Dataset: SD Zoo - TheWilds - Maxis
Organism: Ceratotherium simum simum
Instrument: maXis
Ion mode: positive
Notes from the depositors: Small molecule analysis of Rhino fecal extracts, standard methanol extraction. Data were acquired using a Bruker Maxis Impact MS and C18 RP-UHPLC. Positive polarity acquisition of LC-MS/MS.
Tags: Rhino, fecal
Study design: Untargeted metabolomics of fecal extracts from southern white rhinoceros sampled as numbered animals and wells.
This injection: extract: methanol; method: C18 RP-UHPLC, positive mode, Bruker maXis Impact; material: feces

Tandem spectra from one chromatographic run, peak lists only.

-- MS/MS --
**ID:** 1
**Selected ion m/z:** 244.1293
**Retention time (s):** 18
[82.0657, 30]
[84.0436, 131]
[85.0755, 33]
[86.0607, 45]
[95.0610, 48]
[96.0448, 188]
[97.0763, 190]
[98.0608, 38]
[100.0402, 31]
[109.0761, 321]
[110.0724, 43]
[111.0897, 42]
[121.0761, 166]
[126.0547, 54]
[127.0874, 452]
[128.0700, 29]
[128.0903, 29]
[136.9311, 58]
[137.0699, 90]
[138.0564, 39]
[141.0648, 35]
[149.0719, 30]
[153.0664, 37]
[153.0909, 70]
[154.0942, 29]
[154.9423, 30]
[156.9757, 33]
[166.0974, 76]
[167.0812, 142]
[184.1086, 216]
[185.0904, 62]
[196.0602, 43]
[208.1093, 34]
[226.1187, 281]
[228.1204, 30]
[244.1279, 999]

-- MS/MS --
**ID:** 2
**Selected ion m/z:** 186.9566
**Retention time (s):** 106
[84.9600, 116]
[89.0397, 122]
[100.9566, 73]
[116.0487, 300]
[116.9706, 66]
[144.0446, 292]
[162.0547, 999]
[170.0615, 53]

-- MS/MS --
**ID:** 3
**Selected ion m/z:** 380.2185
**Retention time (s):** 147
[98.0956, 109]
[101.0221, 91]
[116.1073, 490]
[120.0820, 999]
[123.0444, 48]
[133.1348, 242]
[147.0408, 60]
[211.0433, 53]
[220.1001, 108]
[262.1908, 119]
[263.1740, 54]
[280.2058, 211]
[313.2050, 111]
[314.2058, 51]
[380.2137, 115]

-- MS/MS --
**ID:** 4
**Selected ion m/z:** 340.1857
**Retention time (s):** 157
[123.0546, 173]
[180.1030, 74]
[223.1079, 999]
[224.1126, 101]

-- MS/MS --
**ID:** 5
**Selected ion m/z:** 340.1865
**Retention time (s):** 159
[84.0790, 47]
[94.0666, 42]
[101.0616, 50]
[122.0622, 79]
[123.0556, 90]
[131.0852, 43]
[136.0751, 146]
[157.0164, 54]
[168.0664, 42]
[170.0625, 44]
[175.0242, 46]
[177.0201, 42]
[178.0874, 63]
[180.1009, 113]
[203.0815, 42]
[209.0772, 59]
[223.1071, 999]
[224.1106, 173]
[255.0587, 43]
[259.0551, 53]
[285.0630, 42]
[338.1956, 72]

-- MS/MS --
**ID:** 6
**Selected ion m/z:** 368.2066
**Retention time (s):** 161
[98.9754, 38]
[110.0719, 43]
[138.0561, 32]
[144.0874, 28]
[202.0896, 34]
[208.1052, 34]
[223.1225, 98]
[232.1340, 113]
[241.0870, 32]
[250.1451, 92]
[262.1842, 39]
[268.1554, 145]
[278.1751, 30]
[306.1687, 29]
[307.1770, 27]
[324.1931, 41]
[337.1895, 43]
[368.2073, 999]

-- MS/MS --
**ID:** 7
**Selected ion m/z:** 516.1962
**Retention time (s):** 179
[123.0443, 40]
[208.0958, 49]
[269.1406, 45]
[295.1076, 127]
[296.1095, 47]
[313.1181, 999]
[314.1216, 308]
[335.1285, 53]
[339.0990, 169]
[341.1111, 54]
[454.1993, 65]
[498.2780, 43]
[514.2249, 44]
[514.2714, 71]

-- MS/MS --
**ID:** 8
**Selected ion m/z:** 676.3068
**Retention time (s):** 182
[134.0966, 95]
[138.0594, 44]
[167.0943, 74]
[256.0887, 63]
[281.0812, 46]
[299.1531, 40]
[317.0540, 44]
[332.1075, 51]
[343.1712, 91]
[369.1517, 43]
[412.1953, 114]
[413.1519, 41]
[416.1951, 43]
[423.1621, 43]
[440.0706, 45]
[440.1912, 52]
[441.1737, 51]
[456.1859, 56]
[463.1728, 41]
[468.1873, 48]
[484.1770, 104]
[485.1861, 61]
[550.1070, 43]
[560.2368, 51]
[573.2804, 88]
[601.2730, 136]
[645.2603, 999]
[646.2635, 232]
[647.2732, 64]

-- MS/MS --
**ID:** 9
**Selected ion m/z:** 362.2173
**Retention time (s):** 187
[100.0767, 292]
[101.0603, 214]
[112.0761, 403]
[119.0850, 104]
[126.0915, 138]
[133.0611, 78]
[140.0704, 209]
[149.0970, 248]
[152.0709, 599]
[163.1114, 103]
[166.1236, 100]
[170.0784, 95]
[182.1525, 104]
[184.1340, 284]
[188.0927, 232]
[208.1360, 130]
[226.1442, 99]
[238.1783, 159]
[248.1618, 153]
[262.1799, 114]
[265.0846, 92]
[266.1751, 704]
[267.1795, 77]
[281.0819, 88]
[284.1864, 627]
[285.1880, 120]
[290.1729, 89]
[300.2155, 117]
[302.1957, 999]
[303.1975, 159]
[308.1836, 188]
[309.1882, 84]
[326.1958, 540]
[344.2068, 230]
[345.2086, 110]
[362.2152, 872]

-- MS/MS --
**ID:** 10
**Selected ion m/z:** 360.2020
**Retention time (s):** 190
[100.0770, 49]
[101.0603, 87]
[128.0704, 999]
[129.0760, 46]
[138.0565, 47]
[156.0647, 257]
[157.0669, 43]
[174.0757, 224]
[269.0794, 60]
[344.1693, 110]

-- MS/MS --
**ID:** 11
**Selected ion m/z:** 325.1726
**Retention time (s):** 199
[120.0808, 62]
[124.0731, 53]
[126.0925, 50]
[133.1024, 48]
[136.0751, 287]
[137.0798, 51]
[145.1001, 43]
[164.0706, 999]
[165.0720, 129]
[166.0752, 49]
[182.0813, 125]
[236.0027, 40]
[250.1059, 42]
[254.0107, 56]
[263.0710, 97]
[305.1713, 50]
[307.1424, 55]
[323.2023, 66]

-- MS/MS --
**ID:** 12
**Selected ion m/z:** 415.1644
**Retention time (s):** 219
[171.0337, 51]
[207.0580, 42]
[209.0507, 171]
[227.0580, 677]
[228.0631, 66]
[245.0695, 999]
[246.0715, 89]
[263.0804, 908]
[264.0824, 77]
[281.0915, 86]
[343.0878, 62]
[413.2576, 91]
[415.1659, 67]

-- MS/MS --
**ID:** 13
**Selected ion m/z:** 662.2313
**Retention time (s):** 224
[267.1021, 183]
[295.0968, 999]
[296.1003, 194]
[313.1075, 109]

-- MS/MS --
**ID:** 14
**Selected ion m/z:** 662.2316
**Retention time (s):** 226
[267.1022, 213]
[268.1058, 41]
[295.0967, 999]
[296.0999, 211]
[313.1077, 135]

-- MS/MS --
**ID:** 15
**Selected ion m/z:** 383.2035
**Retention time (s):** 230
[95.0892, 84]
[119.0876, 62]
[124.0409, 66]
[131.0834, 72]
[145.1020, 82]
[163.0746, 54]
[165.0526, 88]
[167.0687, 58]
[175.0686, 55]
[185.0650, 53]
[201.0876, 100]
[203.0625, 71]
[209.1120, 53]
[211.0643, 69]
[242.1322, 62]
[247.0867, 69]
[253.1084, 58]
[265.0681, 57]
[277.1132, 99]
[283.0903, 63]
[289.1855, 66]
[299.0594, 57]
[310.1098, 53]
[316.1801, 55]
[331.2216, 62]
[337.0638, 57]
[365.1924, 57]
[366.2017, 63]
[367.2090, 53]
[381.1548, 99]
[381.1909, 152]
[383.2053, 999]

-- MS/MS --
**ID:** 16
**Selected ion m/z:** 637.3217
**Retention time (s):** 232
[166.0834, 49]
[271.1427, 45]
[287.1418, 225]
[288.1408, 53]
[303.1358, 91]
[305.1488, 281]
[306.1514, 76]
[321.1446, 242]
[322.1519, 103]
[343.1660, 387]
[344.1739, 999]
[345.1781, 255]
[346.1802, 41]
[369.2271, 52]
[469.2576, 169]
[470.2595, 105]
[512.2344, 94]
[513.2426, 44]
[637.3228, 430]

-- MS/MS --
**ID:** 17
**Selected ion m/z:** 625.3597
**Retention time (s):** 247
[477.9903, 42]
[540.0070, 117]
[622.0292, 999]
[623.0325, 232]

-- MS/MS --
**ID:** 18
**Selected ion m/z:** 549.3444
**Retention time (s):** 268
[299.1759, 458]
[300.1832, 999]
[301.1867, 261]
[424.2574, 132]
[425.2661, 236]
[426.2717, 74]
[547.3239, 40]
[549.3447, 355]

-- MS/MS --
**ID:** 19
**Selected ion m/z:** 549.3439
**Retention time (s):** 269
[299.1749, 408]
[300.1835, 999]
[301.1857, 195]
[424.2609, 80]
[425.2677, 181]
[426.2725, 53]
[547.3353, 51]
[547.3579, 61]
[549.3403, 260]

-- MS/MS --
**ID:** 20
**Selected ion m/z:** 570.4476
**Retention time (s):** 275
[86.0966, 17]
[121.0590, 20]
[123.0416, 35]
[137.0591, 29]
[140.1460, 20]
[142.1219, 144]
[143.1255, 27]
[149.0934, 18]
[157.1703, 21]
[159.1163, 17]
[159.1471, 24]
[181.0860, 18]
[195.0988, 20]
[209.0750, 25]
[227.2104, 60]
[244.2378, 216]
[245.2427, 33]
[251.0945, 24]
[269.1096, 21]
[286.2481, 48]
[295.1079, 18]
[305.1290, 44]
[311.0576, 20]
[314.2430, 144]
[315.2467, 46]
[341.1599, 17]
[359.1772, 31]
[465.3671, 60]
[483.3825, 21]
[534.4224, 56]
[552.4355, 347]
[553.3895, 18]
[553.4371, 152]
[568.3273, 39]
[568.4360, 18]
[570.4476, 999]

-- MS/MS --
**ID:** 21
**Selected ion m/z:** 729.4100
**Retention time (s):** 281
[269.1050, 57]
[287.1163, 177]
[305.1273, 526]
[306.1314, 90]
[323.1348, 49]
[499.2587, 999]
[500.2635, 270]
[501.2664, 54]
[517.2677, 50]

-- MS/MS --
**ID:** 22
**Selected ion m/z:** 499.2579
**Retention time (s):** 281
[251.0970, 48]
[267.1222, 52]
[269.1050, 351]
[287.1173, 562]
[288.1181, 65]
[305.1278, 999]
[306.1304, 160]
[323.1389, 88]
[499.2571, 137]

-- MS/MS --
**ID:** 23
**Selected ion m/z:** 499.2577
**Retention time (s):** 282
[105.0702, 49]
[121.0631, 51]
[123.0412, 75]
[137.0587, 57]
[139.0738, 57]
[143.1062, 54]
[147.1168, 104]
[167.1081, 92]
[179.0671, 64]
[179.1049, 51]
[181.0825, 91]
[189.1655, 59]
[195.0954, 88]
[209.0783, 64]
[209.1115, 50]
[233.1550, 56]
[237.1534, 76]
[251.0952, 87]
[253.1487, 60]
[255.1214, 68]
[265.1048, 51]
[267.1228, 73]
[269.1076, 342]
[270.1097, 49]
[287.1159, 601]
[288.1173, 121]
[305.1261, 999]
[306.1290, 172]
[307.1276, 54]
[308.1385, 56]
[323.1420, 206]
[485.2874, 60]
[497.2488, 90]
[497.2760, 124]
[497.3342, 95]
[499.2566, 180]

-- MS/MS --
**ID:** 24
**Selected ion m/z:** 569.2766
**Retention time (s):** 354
[123.0420, 114]
[137.0567, 49]
[175.0268, 42]
[179.0681, 44]
[181.0844, 72]
[197.0762, 41]
[209.0823, 59]
[237.1122, 66]
[239.1479, 57]
[253.1071, 37]
[265.0741, 34]
[293.1320, 51]
[327.1385, 36]
[383.1814, 34]
[539.2602, 81]
[540.2645, 47]
[541.2831, 43]
[551.2685, 102]
[552.2635, 41]
[567.2371, 49]
[567.2746, 52]
[569.2744, 999]

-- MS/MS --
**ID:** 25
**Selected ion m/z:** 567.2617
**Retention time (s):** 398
[123.0410, 83]
[137.0577, 59]
[154.0969, 46]
[235.1320, 55]
[240.1290, 41]
[249.1125, 43]
[267.1253, 60]
[310.3075, 53]
[311.1499, 46]
[411.2171, 65]
[435.2011, 64]
[467.2444, 44]
[473.2893, 127]
[491.3043, 71]
[492.2179, 52]
[496.2869, 46]
[506.2302, 41]
[507.2479, 65]
[523.2662, 159]
[524.2684, 69]
[565.2455, 987]
[567.2603, 999]

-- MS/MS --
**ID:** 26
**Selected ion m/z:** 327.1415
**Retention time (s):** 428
[119.0859, 98]
[123.0401, 188]
[181.0922, 102]
[183.0609, 149]
[186.2219, 999]
[187.2230, 93]
[197.0703, 98]
[325.1227, 87]

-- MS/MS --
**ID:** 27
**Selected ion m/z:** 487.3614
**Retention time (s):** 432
[123.0407, 19]
[124.0838, 20]
[127.0724, 20]
[133.1013, 159]
[137.0562, 30]
[149.0979, 65]
[171.1013, 20]
[189.0844, 20]
[209.0793, 54]
[223.0951, 32]
[283.1145, 34]
[299.0016, 18]
[487.3607, 999]

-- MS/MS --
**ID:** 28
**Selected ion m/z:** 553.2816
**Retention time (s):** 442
[123.0416, 40]
[137.0571, 26]
[177.0880, 25]
[181.0859, 68]
[209.0729, 38]
[237.1118, 47]
[251.1292, 33]
[277.1374, 27]
[279.1166, 31]
[293.1441, 32]
[309.1269, 32]
[462.2369, 26]
[465.2383, 25]
[478.2392, 76]
[479.2337, 30]
[495.2762, 31]
[524.2814, 41]
[525.2941, 30]
[535.2654, 121]
[536.2751, 61]
[551.2676, 608]
[551.3530, 60]
[553.2809, 999]

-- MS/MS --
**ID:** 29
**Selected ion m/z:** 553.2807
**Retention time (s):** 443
[93.0692, 15]
[123.0370, 26]
[123.0791, 16]
[165.0878, 20]
[181.0844, 30]
[193.0833, 22]
[209.0800, 20]
[237.1119, 20]
[251.1236, 19]
[263.1172, 15]
[283.1085, 15]
[293.1400, 24]
[309.1314, 17]
[409.2337, 16]
[423.2557, 15]
[450.2290, 18]
[451.2292, 22]
[452.2491, 16]
[462.2487, 22]
[463.2491, 24]
[464.2594, 17]
[465.2305, 28]
[478.2315, 41]
[478.2721, 25]
[479.2743, 20]
[480.2651, 18]
[497.2898, 25]
[524.2380, 20]
[525.2838, 47]
[526.3060, 17]
[535.2664, 118]
[536.2803, 47]
[551.1940, 23]
[551.2650, 210]
[551.3703, 31]
[553.2796, 999]

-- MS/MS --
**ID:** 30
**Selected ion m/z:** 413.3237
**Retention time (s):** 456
[105.0712, 27]
[123.0412, 44]
[123.0778, 49]
[133.0998, 40]
[137.0571, 55]
[179.0671, 30]
[179.1060, 40]
[181.0845, 36]
[209.0775, 122]
[223.0937, 34]
[224.1032, 28]
[237.1069, 39]
[267.1277, 39]
[295.1512, 39]
[295.1965, 35]
[331.2143, 35]
[410.2643, 27]
[413.3221, 999]

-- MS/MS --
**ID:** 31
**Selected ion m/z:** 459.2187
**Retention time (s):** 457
[95.0879, 72]
[121.0649, 46]
[123.0426, 278]
[137.0590, 96]
[139.0769, 52]
[175.1107, 58]
[179.0703, 44]
[179.1033, 45]
[181.0858, 73]
[195.1005, 45]
[237.1098, 66]
[255.1197, 163]
[269.1351, 59]
[329.1599, 99]
[343.2221, 54]
[457.3510, 999]

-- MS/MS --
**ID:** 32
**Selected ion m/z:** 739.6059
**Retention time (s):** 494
[123.0421, 72]
[137.0558, 65]
[181.0827, 43]
[195.0988, 44]
[197.0773, 101]
[209.0802, 48]
[211.0917, 47]
[223.0955, 46]
[251.1243, 43]
[255.1169, 45]
[309.1330, 49]
[311.1493, 47]
[323.1432, 42]
[341.1488, 46]
[345.1479, 44]
[369.1906, 48]
[381.2975, 999]
[382.3033, 247]
[383.3091, 45]
[737.4794, 44]

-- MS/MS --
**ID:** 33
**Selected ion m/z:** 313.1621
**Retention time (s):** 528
[88.0767, 258]
[95.0876, 430]
[98.0669, 164]
[112.1205, 176]
[116.1109, 306]
[121.0637, 183]
[123.0414, 655]
[179.0684, 185]
[181.0830, 999]
[182.0893, 193]
[183.0645, 281]
[237.1105, 170]
[253.1441, 201]
[311.1502, 189]
[313.1604, 248]

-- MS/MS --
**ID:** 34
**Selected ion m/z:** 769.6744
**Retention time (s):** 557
[123.0415, 178]
[137.0570, 101]
[178.9999, 192]
[181.0826, 69]
[193.0839, 69]
[194.9979, 155]
[195.0983, 73]
[197.0106, 165]
[197.0786, 106]
[198.9891, 155]
[210.9945, 91]
[213.0075, 277]
[214.9845, 136]
[216.9955, 110]
[226.9498, 61]
[229.0009, 241]
[229.9999, 54]
[231.0068, 77]
[247.0119, 129]
[255.1213, 71]
[267.0890, 74]
[281.1057, 138]
[283.1083, 68]
[313.1648, 60]
[323.1411, 58]
[329.1601, 64]
[339.1483, 74]
[369.1848, 61]
[387.2037, 66]
[409.2196, 77]
[411.1924, 54]
[425.2105, 65]
[427.1890, 53]
[435.2773, 99]
[519.3712, 65]
[769.6724, 999]

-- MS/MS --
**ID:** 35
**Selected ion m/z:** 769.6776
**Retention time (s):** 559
[123.0411, 64]
[137.0556, 57]
[179.0018, 68]
[180.9826, 62]
[194.9982, 103]
[195.0982, 69]
[195.9962, 47]
[197.0114, 172]
[197.0768, 66]
[198.9907, 45]
[209.0764, 65]
[210.9887, 88]
[211.9890, 41]
[213.0052, 121]
[214.9856, 58]
[229.0025, 282]
[229.9983, 45]
[231.0144, 51]
[237.1072, 58]
[247.0118, 121]
[255.1214, 58]
[281.1031, 72]
[307.1491, 51]
[309.1645, 48]
[329.1625, 55]
[367.1699, 41]
[369.1863, 82]
[385.1830, 41]
[387.1969, 56]
[403.1954, 56]
[425.2087, 65]
[435.2744, 63]
[443.2306, 43]
[449.2908, 74]
[766.4246, 50]
[769.6729, 999]

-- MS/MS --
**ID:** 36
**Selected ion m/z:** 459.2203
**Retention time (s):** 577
[95.0482, 81]
[121.0629, 279]
[123.0422, 999]
[123.0819, 81]
[125.0173, 95]
[135.0794, 109]
[137.0582, 526]
[138.0648, 228]
[139.0741, 164]
[151.0746, 98]
[165.0547, 162]
[179.0697, 226]
[179.1049, 155]
[181.0842, 393]
[183.0630, 321]
[184.8902, 219]
[193.0842, 128]
[195.0974, 163]
[196.0728, 118]
[197.0775, 330]
[211.0940, 110]
[223.0961, 106]
[237.1100, 196]
[238.1161, 83]
[239.0883, 107]
[251.1251, 180]
[253.1020, 96]
[253.1464, 134]
[255.1225, 594]
[269.1362, 328]
[297.1287, 122]
[325.1631, 88]
[329.1567, 259]
[369.1990, 79]
[457.1982, 105]
[457.2427, 152]

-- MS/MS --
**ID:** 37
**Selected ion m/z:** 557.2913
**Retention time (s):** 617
[123.0415, 970]
[137.0573, 466]
[138.0651, 188]
[177.0897, 329]
[179.1029, 273]
[181.0836, 999]
[183.0631, 434]
[193.0834, 225]
[195.0983, 580]
[197.0785, 852]
[209.0787, 343]
[209.1136, 185]
[221.1141, 285]
[223.0936, 367]
[237.1093, 608]
[237.1455, 176]
[239.1262, 307]
[251.1302, 232]
[253.1037, 273]
[253.1382, 181]
[255.1206, 526]
[267.1198, 449]
[269.1363, 225]
[293.1710, 188]
[295.1165, 247]
[295.1516, 535]
[297.1296, 175]
[297.1674, 197]
[309.1663, 270]
[311.1466, 468]
[313.1612, 371]
[351.1732, 241]
[369.1885, 429]
[427.2310, 239]
[555.2798, 323]
[557.2950, 427]

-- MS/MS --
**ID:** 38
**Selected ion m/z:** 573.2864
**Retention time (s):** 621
[121.0612, 154]
[123.0422, 999]
[137.0571, 409]
[138.0644, 186]
[163.0764, 158]
[177.0889, 174]
[179.0688, 188]
[179.1042, 167]
[181.0836, 523]
[183.0650, 201]
[193.0831, 238]
[195.1011, 402]
[197.0779, 554]
[209.0792, 271]
[211.0935, 280]
[223.0937, 236]
[237.1100, 303]
[239.0897, 179]
[239.1212, 189]
[251.1221, 141]
[253.1036, 148]
[253.1426, 203]
[255.1228, 438]
[267.1202, 179]
[269.1353, 300]
[293.1378, 168]
[295.1531, 296]
[297.1319, 151]
[309.1663, 196]
[311.1446, 270]
[313.1631, 345]
[327.1411, 232]
[329.1575, 365]
[330.1587, 156]
[571.3052, 190]
[573.2938, 356]

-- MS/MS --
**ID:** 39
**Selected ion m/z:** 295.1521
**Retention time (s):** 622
[90.9754, 148]
[95.0901, 56]
[121.0642, 53]
[123.0426, 396]
[125.0215, 55]
[137.0562, 74]
[165.0508, 78]
[179.0682, 701]
[180.0711, 57]
[181.0832, 165]
[195.1005, 141]
[205.0847, 75]
[207.1021, 70]
[209.1176, 79]
[221.1138, 165]
[223.0921, 141]
[235.0971, 105]
[235.1317, 274]
[236.1310, 57]
[237.1086, 999]
[238.1086, 93]
[249.1049, 55]
[263.1245, 62]
[293.1392, 360]
[295.1523, 373]

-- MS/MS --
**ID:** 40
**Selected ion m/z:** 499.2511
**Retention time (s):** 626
[90.9770, 198]
[123.0416, 999]
[137.0569, 559]
[158.9641, 192]
[163.0732, 305]
[165.0529, 170]
[177.0881, 213]
[179.0678, 176]
[179.1037, 283]
[181.0844, 799]
[183.0619, 295]
[193.0839, 369]
[195.0994, 540]
[197.0791, 301]
[209.0795, 181]
[211.0939, 259]
[221.1160, 151]
[223.0963, 370]
[235.1284, 340]
[237.1096, 788]
[239.0909, 158]
[239.1237, 155]
[251.1260, 267]
[253.1039, 198]
[255.1218, 709]
[267.1211, 255]
[279.1187, 177]
[295.1503, 323]
[296.1540, 181]
[307.1519, 168]
[309.1285, 179]
[309.1660, 213]
[369.1888, 243]
[497.2358, 178]
[497.2682, 284]
[499.2521, 328]
